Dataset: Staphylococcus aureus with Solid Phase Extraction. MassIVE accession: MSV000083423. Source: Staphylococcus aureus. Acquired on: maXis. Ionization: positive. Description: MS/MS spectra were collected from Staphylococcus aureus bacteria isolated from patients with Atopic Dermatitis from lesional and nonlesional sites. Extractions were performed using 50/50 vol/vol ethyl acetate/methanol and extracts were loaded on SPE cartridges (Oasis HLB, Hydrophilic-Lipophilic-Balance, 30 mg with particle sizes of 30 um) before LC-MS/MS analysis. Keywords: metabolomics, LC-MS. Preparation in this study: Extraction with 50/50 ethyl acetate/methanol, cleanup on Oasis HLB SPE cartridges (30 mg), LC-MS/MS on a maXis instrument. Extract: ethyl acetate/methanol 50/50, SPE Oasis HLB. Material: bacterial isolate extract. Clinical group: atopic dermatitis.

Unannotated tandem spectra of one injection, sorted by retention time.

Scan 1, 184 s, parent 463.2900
strong (>30%): 118.0841 226.1227 228.1730 231.1716 339.2030
medium (5-30%): 86.0881 86.0996 87.1004 102.0568 120.0993 129.1008 183.1559 191.1236 197.1167 197.1639 198.1297 199.1357 200.1723 202.1301 210.1596 215.1348 217.1112 224.1477 232.1729 243.1291 297.2400 360.2245 382.2273 398.2176 439.2314 442.3256 445.1099 453.2887 456.2700 461.2025 461.2711

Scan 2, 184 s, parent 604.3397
strong (>30%): 226.1194 248.1264 555.3162 556.3232
medium (5-30%): 174.0823 182.1269 196.0608 201.1181 205.1149 209.0595 230.1119 258.1049 276.0475 280.1715 308.0105 312.1758 326.1985 340.1594 357.2159 365.2698 404.1576 410.2666 415.1703 423.2191 426.2364 453.2480 458.2595 496.2444 529.3109 537.1755 537.3091 550.2927 555.2546 562.3104 601.2655 601.3276

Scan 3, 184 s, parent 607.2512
strong (>30%): 555.3103 607.2571
medium (5-30%): 126.0514 130.0525 148.0735 156.0441 181.1070 184.1469 193.1047 195.1093 200.1453 211.1385 226.1244 228.1181 229.1331 230.1046 248.1247 306.1149 313.1637 314.2083 316.1283 317.0056 328.1016 329.1839 337.1931 340.1688 361.2110 392.1897 407.2912 437.2332 453.2400 527.7596 542.3283 556.3089 567.0276 605.2238

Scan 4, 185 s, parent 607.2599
strong (>30%): 555.3177 607.2547
medium (5-30%): 147.0753 155.1615 173.1368 176.1313 182.0998 184.1087 195.1113 197.1011 200.0760 212.1482 215.0988 226.1162 229.1182 230.1109 231.1006 241.0782 248.1196 279.1328 281.1981 291.1395 295.0730 308.1978 323.1277 331.1674 335.1452 341.1328 379.2087 403.1510 417.1424 424.1303 427.2408 493.2900 535.7852 556.3179

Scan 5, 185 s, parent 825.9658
strong (>30%): 825.9616
medium (5-30%): 183.8960 226.1074 248.9206 263.9100 266.1209 279.1385 281.9099 287.8976 311.0443 417.1856 451.7084 467.9217 493.1530 561.9599 581.8768 581.9432 652.3029 653.2385 693.9549 700.8782
weak (<5%): 251.9720 285.1041 306.1828 335.1672 345.1997 355.9134 363.9160 431.9373 565.9616 581.9114 589.9859 675.9387 694.9197 695.9337 822.5186

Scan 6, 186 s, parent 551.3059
strong (>30%): 215.1387 228.1338 250.1181 326.2079 526.9800
medium (5-30%): 98.0593 115.9560 183.0943 195.1142 198.1644 200.1357 212.1105 215.1178 219.0138 224.0994 229.1688 251.1217 256.0931 266.1692 278.1465 292.1655 329.1771 340.1656 346.9241 350.1450 353.1779 387.2013 391.2012 392.9262 410.8649 413.9563 427.2525 478.2155 517.0048 531.3173 534.2316

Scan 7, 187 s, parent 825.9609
strong (>30%): 825.9718
medium (5-30%): 97.0785 161.0248 227.9361 228.8872 234.1160 246.9272 248.8961 261.9059 263.8912 278.1598 284.8927 306.9255 310.1055 317.8846 321.9284 324.1777 331.1568 337.8976 339.2212 343.1761 363.1895 395.2233 398.1509 469.2882 469.9128 471.9239 516.2628 577.9787 581.8798 581.9306 638.3779 675.9635 693.9553 694.9146 736.0842

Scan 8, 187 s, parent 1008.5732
strong (>30%): 226.1145 339.2022 468.2427 680.3993 779.4625 1008.5670
medium (5-30%): 197.1254 230.1159 242.1500 243.1254 270.1466 307.1701 341.1884 353.2314 386.8224 389.1121 399.2007 438.2720 455.2735 470.2629 526.2241 548.2227 551.3130 567.3130 583.3604 650.3045 652.4030 653.4026 662.3849 681.4049 780.4808 841.3156 851.9891 941.9554 944.0101 1006.9338

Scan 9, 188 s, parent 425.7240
strong (>30%): 230.1121
medium (5-30%): 201.1391 202.1376 212.1088 239.1425 313.2107 337.0565 341.2203 367.2083 377.1913 424.1938

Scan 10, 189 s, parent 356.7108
strong (>30%): 183.1421 195.1199 206.0665 217.1283 229.1565 304.1933
medium (5-30%): 161.1039 183.1197 190.1320 216.1208 223.1620 274.1486 281.2393 283.1202 291.1632 294.1505 354.2225 355.0988

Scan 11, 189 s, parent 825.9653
strong (>30%): 825.9752
medium (5-30%): 246.8846 248.8904 263.9031 266.8950 292.1383 326.1953 357.9112 427.0744 460.9912 467.9018 469.9173 479.9574 485.7614 522.0989 539.9178 554.4527 593.2872
weak (<5%): 205.1112 243.8987 245.8879 290.1277 293.8933 325.0987 379.0114 379.1483 389.1379 395.1127 400.1035 449.9085 473.1773 489.9252 560.2934 581.9357 614.2269 678.9649

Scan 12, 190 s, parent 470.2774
strong (>30%): 120.0822 167.1153 195.1102 217.1323 229.1549 245.1281 263.1468 279.1623 360.1912 376.2164
medium (5-30%): 91.0539 126.0555 152.0771 155.1202 174.1256 179.0914 226.1590 233.1597 237.1341 243.1300 248.1286 284.1700 326.1863 342.1661 342.1949 345.0736 392.0782 410.2498 418.2511 427.2379 459.2369 462.1894 467.2590 467.9590 468.4913 470.2797

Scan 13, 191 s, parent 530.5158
strong (>30%): 120.0820 215.1436 229.1501 302.1603 376.2194
medium (5-30%): 155.0860 157.0893 169.0309 207.0060 211.1446 214.1258 226.1165 230.1455 232.1748 253.1412 260.1957 264.1575 269.1281 270.1166 280.1409 284.1047 284.1391 284.6893 285.1377 302.0877 324.0780 377.2283 399.1983 409.1643 417.2244 433.9204 464.1601 509.9746 514.2920 528.2554 528.2822

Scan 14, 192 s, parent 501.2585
strong (>30%): 230.1130
medium (5-30%): 86.0630 173.1300 183.1554 184.1533 198.1328 201.1316 201.8794 238.1253 240.1673 245.1253 261.1188 301.1981 326.2076 337.2213 365.2403
weak (<5%): 115.0890 127.0900 155.0781 185.1597 213.0990 233.1325 252.0943 252.1261 252.1643 263.1259 285.1734 301.1720 318.1450 331.1889 390.1792 404.1673 415.1813 426.1958 429.2635 448.2448

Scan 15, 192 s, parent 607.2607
strong (>30%): 607.2601
medium (5-30%): 112.0746 156.0506 181.0946 197.0710 226.1212 251.1206 279.1516 326.2280 341.2514 346.2100 383.1710 403.1576 404.1494 404.1854 417.1740 458.1688 542.3068 603.8788
weak (<5%): 244.1372 275.1315 316.1416 328.9399 331.1548 420.0329 440.2976 449.2822 453.0217 454.6649 521.2809 527.9545 586.3225 605.3389

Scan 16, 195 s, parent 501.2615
strong (>30%): 230.1143
medium (5-30%): 173.1306 201.1268 213.0877 217.1375 231.1200 252.1415 261.1200 337.2259
weak (<5%): 166.0778 183.1475 231.0804 233.1283 302.1550 326.2070 348.1925 440.2513

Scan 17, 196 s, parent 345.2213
strong (>30%): 229.1558 251.1486
medium (5-30%): 110.0713 111.0762 138.0629 194.1145 210.0648 211.1566 223.1575 224.1612 230.1585 234.1276 252.1534 319.2096
weak (<5%): 86.0996 137.0784 140.0659 168.8610 180.1412 183.0825 183.1517 227.1660 229.1172 295.1330 342.2380

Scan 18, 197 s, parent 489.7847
strong (>30%): 229.1542 326.2112
medium (5-30%): 86.0948 173.1267 184.1570 198.1227 201.1256 211.1472 213.1605 226.1207 227.1115 228.1321 229.0340 230.1603 254.8404 292.9076 312.1709 319.7806 322.1323 327.2083 328.1730 339.1335 339.1543 340.1184 340.1807 341.1348 341.1518 343.9041 373.1713 380.7286 408.2018 427.2659 433.1260 449.2685 453.2577 454.2571

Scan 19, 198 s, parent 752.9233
strong (>30%): 215.1387 340.1612 453.2337 653.3643 654.3643
medium (5-30%): 168.0839 183.1505 211.1427 216.1414 226.1219 228.1383 230.1177 245.1418 261.1069 316.1828 323.1318 338.1679 341.1316 341.1651 391.2379 425.2556 437.2211 454.2553 523.2456 537.2986 540.2908 545.2844 610.3438 636.3418 637.3345 638.3218 638.3651 641.8021 655.3592 655.4000 750.4142

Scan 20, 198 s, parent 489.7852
strong (>30%): 201.1159 326.2038
medium (5-30%): 173.0888 182.0615 210.1236 220.0523 226.1183 227.0980 229.1505 230.1133 245.1275 264.1333 325.2211 326.3077 327.2110 328.2036 340.1607 342.1667 357.1912 371.0001 378.1712 392.6787 402.2760 406.1747 424.9110 425.2557 431.9394 453.2517 465.2906 473.1681
weak (<5%): 434.7206

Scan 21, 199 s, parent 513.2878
strong (>30%): 245.1140
medium (5-30%): 120.0791 171.1482 173.1290 195.1143 199.1446 201.1263 217.1342 246.1212 342.1826 455.2657 486.2657
weak (<5%): 200.1499 209.0910 227.1129 427.2744 456.2781

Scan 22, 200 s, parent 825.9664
strong (>30%): 825.9668
medium (5-30%): 173.0452 175.1153 181.0551 226.9127 227.9183 230.1156 236.9618 245.8275 245.8843 246.8943 246.9177 250.1512 266.8783 266.9614 334.9686 337.9082 342.1809 357.9038 358.9006 359.8938 375.8687 396.0494 397.2097 407.9087 428.2678 467.9243 471.8999 483.0513 508.2397 568.1035 606.3436 613.2003 729.2247 777.2424 823.5198

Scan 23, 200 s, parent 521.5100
strong (>30%): 171.1491 199.1406 245.1119
medium (5-30%): 167.1126 172.1633 194.0908 195.0955 199.0592 213.0141 220.1191 225.1949 226.0947 227.1064 229.9139 230.0862 230.1545 236.1281 248.9184 326.1563 330.1852 349.1475 355.1660 356.1453 377.9072 391.1666 409.2694 422.2167 425.7079 427.2740 455.2754 464.2334 480.2327 494.3223 507.4980 509.2211 519.1304

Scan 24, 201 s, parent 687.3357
strong (>30%): 229.1549 440.2523
medium (5-30%): 167.0820 212.1024 217.0824 230.1569 288.1170 309.1469 401.1855 441.2553 534.2206 619.2697 620.2811
weak (<5%): 184.1071 185.0956 189.0914 270.1106 314.1487 343.1947 516.2104 553.3334 647.2953

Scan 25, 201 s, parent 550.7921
strong (>30%): 230.1133
medium (5-30%): 116.0709 183.1512 213.0865 231.1169 235.1460 240.1685 252.1329 263.1436 302.1505 337.2306 365.2263 507.2556
weak (<5%): 117.0774 133.0633 136.0765 155.0804 184.1502 217.1382 230.0424 236.1497 245.1337 257.1245 306.1413 312.9648 326.2156 360.2130 389.2086 408.2174 479.2712

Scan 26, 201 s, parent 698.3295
strong (>30%): 217.0799 229.1531
medium (5-30%): 171.0625 189.0875 204.1113 212.1058 230.1582 235.0703 240.0771 263.0745 288.1202 296.1206 312.0984 320.1820 348.1599 349.1464 350.1428 365.1847 390.1660 395.2364 418.2318 419.1878 424.2383 440.2491 462.2295 463.2318 484.2262 514.3338 537.2392 555.2515 556.2014 575.2984 582.2189 657.2617 675.3260 698.3217

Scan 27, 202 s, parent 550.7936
strong (>30%): 230.1126
medium (5-30%): 116.0711 213.0835 217.1309 231.1202 235.1432 245.1285 263.1397 337.2282
weak (<5%): 115.9605 136.0766 232.1169 252.1154 252.1375 264.1589 343.1617 358.1367 360.1903 365.2080 507.2662

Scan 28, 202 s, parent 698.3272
strong (>30%): 217.0845 229.1545
medium (5-30%): 159.0908 167.0843 168.0692 172.0689 173.0591 189.0968 213.1190 215.1352 218.0805 226.9222 244.1054 251.1411 262.1582 286.0856 288.1275 296.1398 349.1479 413.1850 428.2401 440.2516 441.1244 459.1412 462.2152 463.2248 484.2215 535.2261 555.2626 575.3129 575.3459 632.7703 651.2625 665.2614 682.2911 698.3260

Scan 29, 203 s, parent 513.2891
strong (>30%): 199.1437 245.1144 472.2916
medium (5-30%): 171.1479 193.1049 195.1153 197.1340 200.1401 227.0961 231.1632 246.0896 246.1116 270.8593 284.1421 302.1088 320.1652 322.1785 324.1770 326.2169 342.1731 344.1802 350.7909 355.1294 356.1829 358.2128 373.1516 384.8903 402.1863 427.2695 474.0347 486.8844 487.1453
weak (<5%): 434.3559

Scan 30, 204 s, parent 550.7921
strong (>30%): 230.1160 245.1282
medium (5-30%): 104.0516 113.9638 115.0824 115.9643 116.0693 133.9671 136.0770 166.0539 213.0847 213.1051 217.1331 231.1217 235.1438 238.9641 239.1605 240.1689 247.9316 252.1251 257.1344 314.1892 316.1565 328.9748 337.2261 358.1424 359.2267 360.1893 397.0233 413.9619 427.2953 468.2753 497.2628 507.2774 526.9965 532.3136

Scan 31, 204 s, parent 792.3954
strong (>30%): 227.1024 245.1286 326.1709 383.2224 790.4097 792.3869
medium (5-30%): 121.0130 217.1294 227.0709 228.1005 229.1539 235.0296 247.1502 261.1210 266.1314 266.9518 270.1315 286.1721 318.1137 337.2291 346.1757 371.2197 374.1698 384.2191 391.1628 442.2075 445.2272 456.2292 471.2271 509.2521 548.2789 549.2779 568.8621 570.2906 688.0847 689.3693

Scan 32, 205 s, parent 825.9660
strong (>30%): 825.9684
medium (5-30%): 172.9717 193.9581 217.0749 228.9111 237.1183 243.8956 245.9036 258.9626 263.9097 266.8776 299.9248 319.9228 321.9382 335.8940 337.9045 357.9236 365.2244 382.1470 383.9471 411.9381 433.9179 449.9077 451.9070 515.9786 532.0153 545.9410 561.9614 566.9630 579.9942 581.9159 675.9319 693.9648 695.9550 697.2759 704.2474

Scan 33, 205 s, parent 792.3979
strong (>30%): 245.1316 790.4055 792.4030
medium (5-30%): 138.0818 155.0456 193.1264 200.1139 203.0857 205.1224 217.1372 227.1013 229.1422 233.1240 247.1474 254.1563 256.1122 261.1297 262.1299 286.1812 290.1215 326.1699 327.1877 337.2359 342.1665 348.0735 371.1846 383.2254 391.1639 413.2653 455.2044 471.2231 473.2220 476.2509 548.2674 628.1761 689.5956

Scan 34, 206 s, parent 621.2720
strong (>30%): 621.2723
medium (5-30%): 119.0929 201.1232 210.9180 212.9195 286.1667 287.9399 289.9568 332.9464 341.2355 352.9409 393.9704 413.9913 419.1832 432.2154 477.9880 478.9926 539.9979 580.3495
weak (<5%): 106.0521 173.1287 183.1113 183.1465 185.0206 200.1040 228.1814 230.1093 233.0752 244.1330 271.0917 290.9329 294.1114 313.1833 315.1434 380.1023 418.1741

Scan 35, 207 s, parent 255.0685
strong (>30%): 198.9941 219.0455
medium (5-30%): 234.0057

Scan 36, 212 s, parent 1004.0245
strong (>30%): 943.9993
medium (5-30%): 198.1302 244.1276 253.1022 274.0383 335.1878 359.1312 360.1913 376.1676 453.2133 468.2373 503.1439 503.8319 513.2869 528.1535 534.8212 545.2124 561.3298 574.2113 613.1552 657.9844 672.1758 707.3149 756.3388 812.4153 859.4304 861.7222 862.8044 863.3658 885.3691 897.2672 934.3988 943.9423 944.9957 946.0121
weak (<5%): 676.5427

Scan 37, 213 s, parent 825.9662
strong (>30%): 825.9623
medium (5-30%): 169.1398 185.9500 204.8709 217.1333 218.1393 238.9568 243.8795 245.9096 263.9132 267.0820 331.1269 355.1361 360.1949 387.9043 391.2202 405.2079 428.2019 433.1943 519.1754 560.3134 567.3307 581.9252 640.6120 677.9706 693.9431 711.9956 742.4308 823.4397
weak (<5%): 335.9045 455.9363 533.3346 584.4045 639.2813 822.4064 824.4390

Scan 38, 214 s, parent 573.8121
strong (>30%): 171.1528 199.1473 344.1774 474.7409 480.2593
medium (5-30%): 118.0881 122.9193 167.1186 172.1510 195.1002 212.1350 230.1164 231.1243 233.1622 245.1203 267.0994 338.1778 347.1982 352.2000 358.1898 360.1860 378.1192 395.1490 404.1852 425.2254 473.2899 475.2429 475.7391 481.2678 494.2814 524.2445 562.0107 565.2585

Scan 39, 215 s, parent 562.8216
strong (>30%): 118.0862 171.1517 227.1049 344.1819
medium (5-30%): 84.0491 195.1124 199.1135 199.1442 200.1531 217.1115 226.1187 229.0879 229.1602 234.1571 245.1329 246.1241 247.1319 296.1708 326.1737 328.1667 342.1503 342.1837 345.1909 358.1464 358.2051 405.2213 411.0225 427.2776 455.2547 463.7607 472.2383 486.2229 486.2732 488.2820 504.2834 562.8184

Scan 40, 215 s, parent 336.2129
strong (>30%): 120.0725 132.1033 171.1475
medium (5-30%): 86.0964 121.0790 195.1175 200.1377 276.1356 279.1639 282.8783 294.1917 296.1940 315.1864 331.2174 334.2086
